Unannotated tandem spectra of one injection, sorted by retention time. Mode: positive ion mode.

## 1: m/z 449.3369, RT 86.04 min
86.0563  26
99.1266  34
142.0616  50
289.1657  47
290.2264  68
291.2209  63
308.3135  25
309.2856  27
389.1353  55
391.2417  60
421.4370  16
431.3523  100
432.3170  31
433.3116  23

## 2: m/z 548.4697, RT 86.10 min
306.1185  24
418.4316  16
461.3888  21
463.2444  11
473.1828  12
475.3952  100
487.6987  12
488.5157  34
489.4708  28
490.2829  47
512.6146  16
530.5061  88
531.5272  52
540.1175  17

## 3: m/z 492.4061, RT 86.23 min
307.3483  8
311.1933  8
393.0655  11
429.1529  12
431.1522  13
432.2382  30
433.6790  13
434.4011  24
447.3694  74
463.0289  15
474.3287  100
475.4815  59
476.3091  14
483.9083  25

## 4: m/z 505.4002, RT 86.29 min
373.2631  6
389.2592  12
393.4187  7
417.1865  6
443.4463  6
445.3194  27
449.5037  7
461.4742  9
469.5078  13
470.7332  11
473.7494  7
487.5102  100
488.3336  33
497.0983  13

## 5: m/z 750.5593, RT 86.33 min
184.1281  100
365.3494  29
390.4545  31
479.6845  36
564.7979  18
609.6702  28
626.8216  99
634.7172  22
663.7213  21
665.3600  38
676.7401  23
690.4949  82
692.7843  42
732.8048  92

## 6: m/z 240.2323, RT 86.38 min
71.9992  7
100.1264  17
140.1249  9
155.1760  7
180.0954  74
181.0179  90
181.9755  100
194.1795  13
195.1087  6
197.1062  8
198.9377  8
212.1580  6
222.2092  71
223.1833  35

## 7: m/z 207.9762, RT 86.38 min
166.0860  3
185.8100  1
190.1199  1
207.9761  100

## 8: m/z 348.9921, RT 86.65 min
89.0519  16
149.0558  14
153.0926  11
154.1921  7
195.1056  12
231.1891  6
249.1808  9
251.2318  6
288.1146  7
289.1867  13
290.2430  7
291.1615  7
293.2890  13
331.3369  100

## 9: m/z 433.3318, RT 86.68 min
85.0104  27
127.0012  50
141.1507  54
149.0457  23
275.0869  100
289.1249  65
293.0993  36
307.2206  32
320.9776  45
322.8877  36
373.3033  17
375.1557  26
415.4114  60
416.3617  51

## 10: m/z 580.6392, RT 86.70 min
268.3128  5
269.3230  2
296.3558  20
297.2899  4
327.1833  2
393.3259  3
495.2347  4
496.0591  3
520.6143  4
521.4160  4
522.5187  4
537.4736  3
562.6881  100
563.6799  49

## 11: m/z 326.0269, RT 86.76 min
161.1499  11
179.9891  7
182.0404  6
183.1805  8
266.1029  100
267.0548  40
268.1949  16
269.1655  7
270.1602  7
284.2226  8
289.3309  8
291.2556  10
307.3272  18
309.2550  27

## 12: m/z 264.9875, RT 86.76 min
132.1382  3
133.1419  2
139.9984  1
181.0232  1
207.0036  3
207.9760  1
221.9929  8
222.9769  100
223.9782  67
224.9790  27
247.2439  1
247.9718  3
264.9870  71

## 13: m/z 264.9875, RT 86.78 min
95.0480  6
127.0975  6
132.0374  38
133.1001  100
137.0708  12
139.1332  8
165.1149  7
205.0330  20
219.1948  9
221.1323  7
223.1797  17
237.1810  16
247.2071  95
248.2012  6

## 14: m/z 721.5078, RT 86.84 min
184.0292  60
276.2021  14
491.4280  20
547.5084  18
573.7723  13
595.4665  16
597.5427  35
636.1649  20
661.6024  25
662.9913  35
676.9182  23
686.6634  12
702.3323  17
703.5928  100

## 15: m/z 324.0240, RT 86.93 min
138.0014  1
179.0272  3
222.9769  19
264.0032  44
264.9872  100
282.0129  1

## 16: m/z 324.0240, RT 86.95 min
179.0609  33
179.9910  17
235.2183  17
256.1661  15
264.1710  100
265.0406  49
266.0807  41
267.2169  13
280.2981  14
282.2327  38
295.3033  16
305.3109  90
306.2993  94
307.2310  46

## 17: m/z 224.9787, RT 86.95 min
105.0335  1
108.9039  1
138.0006  5
156.0113  1
162.0006  2
164.9222  1
166.9575  16
166.9792  1
179.0272  3
183.1128  3
184.9683  1
196.9664  3
207.9760  1
224.9791  100

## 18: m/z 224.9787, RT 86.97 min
111.0940  11
122.9545  16
165.0863  18
167.0038  8
179.0592  92
181.2212  13
181.9889  18
183.0020  11
183.9284  54
189.0396  9
197.1903  16
206.1418  13
207.1507  100
208.1154  25

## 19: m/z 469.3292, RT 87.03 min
329.2028  100
330.3197  12
331.3607  7
337.3545  10
408.3156  7
409.2818  58
410.2585  27
411.2381  17
425.3741  6
427.4675  9
450.4089  8
451.4219  96
452.5467  89
461.4547  7

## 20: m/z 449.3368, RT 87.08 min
85.0899  8
141.1207  43
142.0940  35
290.3283  40
291.1489  49
308.3260  14
309.3488  10
343.1895  7
389.2807  20
391.3059  35
406.7592  8
421.3895  10
431.4672  100
433.3986  8

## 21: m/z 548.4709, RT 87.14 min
305.3112  31
306.3131  21
357.2156  11
418.2473  14
424.8349  11
463.5645  17
471.4524  12
474.8064  35
488.5677  21
489.3677  39
490.4479  32
530.6484  100
531.6146  63
540.2303  59

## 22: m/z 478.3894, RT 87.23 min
221.2072  10
320.3050  11
347.2467  14
374.2586  11
378.2988  14
391.1900  11
393.3108  13
418.2461  31
419.2234  37
420.2842  38
443.4192  13
460.4447  100
461.4541  52
469.9600  25

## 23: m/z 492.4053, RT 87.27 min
270.2828  25
271.7730  9
297.2634  8
337.1909  9
376.4181  18
407.2840  17
432.3399  45
434.3336  23
447.4781  64
460.3708  8
462.7003  8
474.4332  100
475.4118  62
484.0404  43

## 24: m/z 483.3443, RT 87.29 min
227.2051  10
313.1457  9
329.2836  16
398.1000  11
423.2806  38
425.2534  18
426.1483  11
441.3866  15
447.3277  14
453.4718  12
465.4911  100
466.4818  70
467.3584  9
474.9301  11

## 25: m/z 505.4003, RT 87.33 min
318.8712  9
406.1507  8
421.4607  17
431.2418  9
445.4555  50
446.3597  20
447.2685  25
457.8920  11
477.8791  10
486.7460  14
487.5333  100
488.4664  43
496.7793  39
497.4977  19

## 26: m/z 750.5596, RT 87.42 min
184.0046  53
184.9967  36
246.1998  36
364.3689  60
390.4354  48
506.7350  36
626.7903  81
634.2048  33
665.4753  43
707.5686  38
715.4974  32
720.7211  35
733.0677  100
734.0714  65

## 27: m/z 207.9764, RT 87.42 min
119.1095  1
138.8365  1
166.0863  3
190.1575  2
195.1916  1
207.9762  100

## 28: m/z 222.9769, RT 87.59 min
80.8844  14
147.1155  7
159.1586  7
163.0473  28
167.1328  14
176.9931  55
179.0385  7
180.0164  8
180.9866  9
181.9644  55
182.8332  10
195.2029  18
205.1145  100
206.0831  14

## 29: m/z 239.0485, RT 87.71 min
133.1227  12
137.1270  10
141.0902  4
163.1460  7
179.0504  100
179.8729  4
181.0550  11
183.0380  5
193.1399  17
196.0150  14
197.1504  15
203.2484  17
221.2677  51
222.1648  6

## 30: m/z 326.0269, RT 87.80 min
169.0345  6
170.0866  8
182.1348  9
183.0610  12
221.1764  7
222.9588  7
257.9630  7
265.2940  13
266.0086  100
267.0988  58
268.1726  18
284.2880  14
290.1077  7
309.3731  26

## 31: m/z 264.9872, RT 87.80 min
132.1384  2
133.1416  2
181.0242  2
205.9709  1
207.0026  3
221.9930  7
222.9769  100
223.9782  70
224.9790  26
247.2427  1
247.9731  3
264.9870  69

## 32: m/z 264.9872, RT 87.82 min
132.0582  91
133.0240  100
147.1094  5
148.9790  8
164.1913  5
177.0908  12
181.0806  10
205.1388  10
207.1332  7
209.1908  5
229.1755  5
236.1878  5
237.2582  12
247.2819  65

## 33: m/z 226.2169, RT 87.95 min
72.0867  19
86.0897  39
100.1071  13
140.1627  18
166.1262  100
167.1896  55
180.0652  27
180.9779  19
184.0345  17
184.9206  17
186.0224  22
190.1758  12
208.1268  97
209.2461  15

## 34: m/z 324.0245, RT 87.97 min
138.0007  2
179.0271  4
222.9770  21
264.0034  47
264.9874  100
265.0885  1
283.0010  1

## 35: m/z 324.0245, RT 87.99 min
123.1189  14
149.0631  13
178.9945  20
180.1307  27
181.0293  14
261.1391  27
263.7791  91
265.1232  92
266.0472  18
267.3178  18
279.2888  24
282.1932  18
306.3448  100
307.2437  24

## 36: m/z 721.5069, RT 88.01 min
184.0440  35
590.7233  11
595.3759  11
597.5754  12
606.6400  12
633.6107  12
636.4313  16
644.7011  11
661.7588  29
663.6658  26
675.5773  19
702.6998  16
703.6979  100
704.6633  14

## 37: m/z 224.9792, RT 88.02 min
108.9040  1
138.0006  4
156.0112  1
162.0009  2
164.9225  1
166.9575  18
166.9784  1
179.0273  5
183.1128  2
184.9683  1
196.9662  2
197.0376  1
207.9753  1
224.9792  100

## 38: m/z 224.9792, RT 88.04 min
99.1020  5
124.0345  4
154.1345  4
154.9889  4
165.1504  14
166.0975  6
178.9977  100
183.0974  14
184.0305  27
189.2213  14
192.1245  6
197.0893  7
207.2127  63
211.2281  4

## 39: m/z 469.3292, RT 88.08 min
170.9669  6
213.0602  13
329.1597  100
379.3227  7
391.2755  6
408.4447  9
409.3733  31
410.2025  11
411.3131  19
439.4409  7
450.4666  8
451.3562  93
452.3682  71
460.7725  6

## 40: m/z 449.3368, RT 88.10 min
85.0897  14
141.0692  58
142.0976  44
178.9807  14
289.2263  27
290.2428  43
291.2104  66
308.1996  18
309.2971  31
375.3913  15
389.4185  58
391.2647  39
431.4013  100
432.3313  18

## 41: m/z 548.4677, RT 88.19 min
305.2031  17
306.1520  16
463.3641  7
471.4683  14
475.4351  100
487.5890  8
488.5438  9
489.3765  20
491.5120  6
512.4951  6
529.9241  14
530.6353  58
531.5410  66
540.0239  38

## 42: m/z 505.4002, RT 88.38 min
351.3469  14
377.3815  14
420.1933  22
445.4518  45
446.4602  19
447.3261  44
459.3512  14
460.4695  18
462.4191  20
463.3610  14
469.4675  21
487.5448  100
488.4461  49
497.3244  38

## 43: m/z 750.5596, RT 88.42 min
184.0835  41
185.0122  15
387.2460  13
390.4028  28
479.4886  21
563.5156  17
626.7120  100
627.5486  13
665.5385  27
672.4870  15
693.5134  15
715.0582  35
732.7914  79
733.6074  10

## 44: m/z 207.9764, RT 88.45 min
98.0955  1
104.0085  1
111.1256  1
148.0773  1
148.1131  1
166.0870  2
166.9437  2
190.1243  2
190.1594  2
207.9763  100

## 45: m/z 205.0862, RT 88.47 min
149.1326  22
162.9457  22
162.9967  100
163.0136  24
187.1119  20

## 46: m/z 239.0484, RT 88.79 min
123.0662  4
133.0534  26
177.0197  6
178.2283  21
179.0598  100
181.0140  16
192.1949  5
195.1283  6
196.0126  16
197.1549  19
203.2302  6
211.0744  6
221.2525  47
222.2628  4

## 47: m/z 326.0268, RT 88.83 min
207.9739  1
222.9938  2
223.9782  6
224.9790  34
248.9732  1
265.0042  1
266.0056  41
266.9895  100

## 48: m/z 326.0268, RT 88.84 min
111.0999  10
151.0557  6
183.1991  12
208.9165  6
239.2685  9
262.2909  7
265.8083  100
266.9373  42
267.7094  6
284.1652  7
289.3147  6
293.2232  7
308.3501  38
309.2264  31

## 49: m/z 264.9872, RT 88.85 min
132.1384  2
133.1413  2
181.0236  2
207.0035  4
207.9761  1
221.9928  8
222.9770  100
223.9783  68
224.9790  25
247.2431  1
247.9725  2
264.9871  73

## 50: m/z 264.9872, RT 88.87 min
111.1060  10
132.1041  81
133.0479  100
134.1055  12
148.9985  10
151.1097  17
177.1495  17
180.8484  11
205.1896  24
207.0579  9
209.2129  11
229.2124  11
237.2006  19
247.1740  75

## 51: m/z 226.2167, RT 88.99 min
58.0880  11
72.1056  29
100.0980  19
123.0138  10
155.0391  22
166.1172  93
167.1119  28
168.1023  21
180.0864  30
183.0938  16
184.1376  29
185.0319  20
193.2085  13
208.1712  100

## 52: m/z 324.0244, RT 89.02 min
137.9999  2
179.0271  3
222.9768  19
264.0031  42
264.9872  100

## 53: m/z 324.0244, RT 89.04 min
179.0316  24
197.1113  14
250.3065  14
264.0475  62
265.0391  32
266.1438  10
278.2815  13
279.1400  14
281.0950  9
282.1488  11
288.3183  11
305.2755  23
306.2565  100
307.2733  34

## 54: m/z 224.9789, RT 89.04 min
105.0336  1
108.9041  1
138.0004  6
162.0004  2
164.9217  1
166.9574  20
179.0270  4
183.1126  3
184.9681  1
196.9664  3
197.0381  1
207.1498  1
207.9758  1
224.9790  100

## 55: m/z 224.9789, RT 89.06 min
124.9918  9
127.1566  7
139.0675  8
153.1624  10
163.1983  8
163.9264  7
165.1198  26
167.1779  13
179.1172  100
183.1551  9
184.0525  23
193.1727  13
197.1674  12
207.2047  87

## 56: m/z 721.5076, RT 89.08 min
184.0533  45
464.4659  16
595.5493  20
597.7401  17
615.4548  16
634.5467  24
636.6711  36
661.6721  43
663.6194  42
675.3630  17
685.6916  36
696.6959  16
703.6818  100
704.8203  52

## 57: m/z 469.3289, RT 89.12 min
329.2683  100
330.3358  9
384.1775  7
385.2989  6
395.2937  6
407.8786  6
409.3235  61
410.4269  14
411.4253  16
413.4594  6
433.4187  8
451.4360  77
452.4850  59
461.1017  14

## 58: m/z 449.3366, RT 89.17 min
85.1050  13
141.1529  72
142.1469  53
143.0705  10
289.3340  13
290.2649  35
291.2500  60
309.3597  22
371.4285  7
389.3772  40
391.4156  38
413.4703  10
431.4124  100
433.3050  11

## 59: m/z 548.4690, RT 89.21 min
305.2302  13
417.3650  9
442.7016  9
461.6634  14
463.1337  16
471.3147  13
475.4694  100
488.2814  23
489.2995  37
490.4013  14
504.4859  12
530.5450  91
531.4934  67
540.3019  25

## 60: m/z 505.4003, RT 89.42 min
347.3224  7
353.2224  13
371.1107  9
398.8549  8
409.4969  6
420.2944  8
423.4418  9
445.2281  30
447.2250  32
469.4438  12
486.5099  7
487.4900  100
488.4588  19
496.9364  47

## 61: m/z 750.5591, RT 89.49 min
184.0700  11
222.1418  10
364.3116  11
390.3389  33
505.7416  9
507.4968  12
562.3500  9
626.6666  100
668.8756  12
690.5734  36
692.6279  19
707.5372  12
732.6792  51
733.7206  10

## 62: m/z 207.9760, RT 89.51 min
95.1267  1
114.9638  1
149.8487  1
166.0868  3
166.9427  1
174.0566  1
190.0868  1
190.1218  2
207.9763  100

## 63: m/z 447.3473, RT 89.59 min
83.1179  2
85.0491  23
99.0344  19
141.0658  82
149.0011  7
167.0484  3
286.8292  1
287.9478  4
289.1121  100
307.1644  38
430.4928  1
431.2454  3

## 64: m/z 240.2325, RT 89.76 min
100.0895  7
155.1824  7
169.0916  4
180.1284  20
181.0869  100
181.9522  88
182.9515  5
194.1860  12
196.1794  6
197.0917  4
199.1721  17
200.0770  3
222.0936  45
223.1349  27

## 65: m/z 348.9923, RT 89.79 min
109.1019  55
112.0760  100
195.1626  39
277.2248  51
342.7096  43

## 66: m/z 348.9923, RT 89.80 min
149.0160  20
187.0575  20
195.1234  42
233.1322  32
235.2531  20
257.1762  13
263.2805  16
267.0984  11
288.9163  15
291.1083  17
303.3456  13
308.2079  11
331.2578  100
332.2511  17

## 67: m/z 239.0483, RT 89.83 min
111.0899  5
113.1274  6
133.0986  31
139.0377  3
151.1587  3
155.0560  4
178.1027  7
179.0339  100
181.0650  16
193.1731  11
196.0976  6
197.1102  27
221.2763  52
222.2462  6

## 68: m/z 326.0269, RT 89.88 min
101.1045  6
179.0851  5
182.1858  6
220.1931  7
241.0910  14
251.0588  5
266.1153  100
267.0472  33
268.2001  19
271.3037  7
283.2734  14
284.2387  6
308.2392  41
309.3392  27

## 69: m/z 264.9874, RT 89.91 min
132.1385  2
133.1418  2
181.0238  1
205.9745  1
207.0034  2
221.9929  7
222.9770  100
223.9782  68
224.9790  27
247.9721  3
264.9870  69

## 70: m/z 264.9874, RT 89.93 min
109.1113  5
121.1193  6
132.0968  78
133.0745  100
134.1109  21
149.0137  5
155.0701  6
164.1069  8
205.1394  14
207.2454  10
219.0970  5
246.2993  10
247.2690  85
248.1191  20

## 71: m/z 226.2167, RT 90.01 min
72.0818  13
94.0036  11
115.1342  7
149.1863  9
150.1711  6
164.0941  12
166.1264  88
167.1311  23
180.1971  18
181.0587  16
184.2379  10
185.1474  20
208.2328  100
209.1335  16

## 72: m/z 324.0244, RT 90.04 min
137.9999  1
179.0271  3
222.9770  18
224.9769  1
264.0033  44
264.9874  100
265.0883  1
282.9974  1

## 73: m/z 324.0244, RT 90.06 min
151.0505  8
162.0966  8
165.0059  14
179.1077  18
180.0871  13
207.1968  8
261.2007  26
264.2198  35
265.1895  38
266.1996  14
288.2715  11
305.3738  41
306.2819  100
307.3185  21

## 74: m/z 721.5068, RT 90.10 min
184.1289  51
269.2784  20
574.6750  21
598.9839  18
636.0326  29
637.2053  17
659.7930  18
661.5914  56
663.5989  28
686.9788  24
702.7871  22
703.7302  100
704.5948  77
710.7906  16

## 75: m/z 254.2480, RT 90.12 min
86.1108  16
100.0974  14
164.0378  14
166.1091  14
167.9816  12
194.1662  22
195.0644  26
196.1420  19
198.0349  22
209.2389  16
212.1787  63
236.2099  100
237.2326  42
244.1329  11

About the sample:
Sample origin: Homo sapiens
Mass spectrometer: LTQ Orbitrap Velos
Study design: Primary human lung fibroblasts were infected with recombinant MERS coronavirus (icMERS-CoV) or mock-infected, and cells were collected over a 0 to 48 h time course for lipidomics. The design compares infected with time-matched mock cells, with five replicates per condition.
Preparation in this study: MPLEx chloroform/methanol extraction of cells; lipid (organic) phase dried and analysed by LC-MS/MS on an LTQ Orbitrap Velos, HSS T3 column, positive mode.
Time: 0 h
Method: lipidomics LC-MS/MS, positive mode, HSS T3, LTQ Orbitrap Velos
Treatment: icMERS-CoV infection
Material: primary lung fibroblasts
Dataset: Primary human fibroblasts lipidome response to an icMERS coronavirus
Accession: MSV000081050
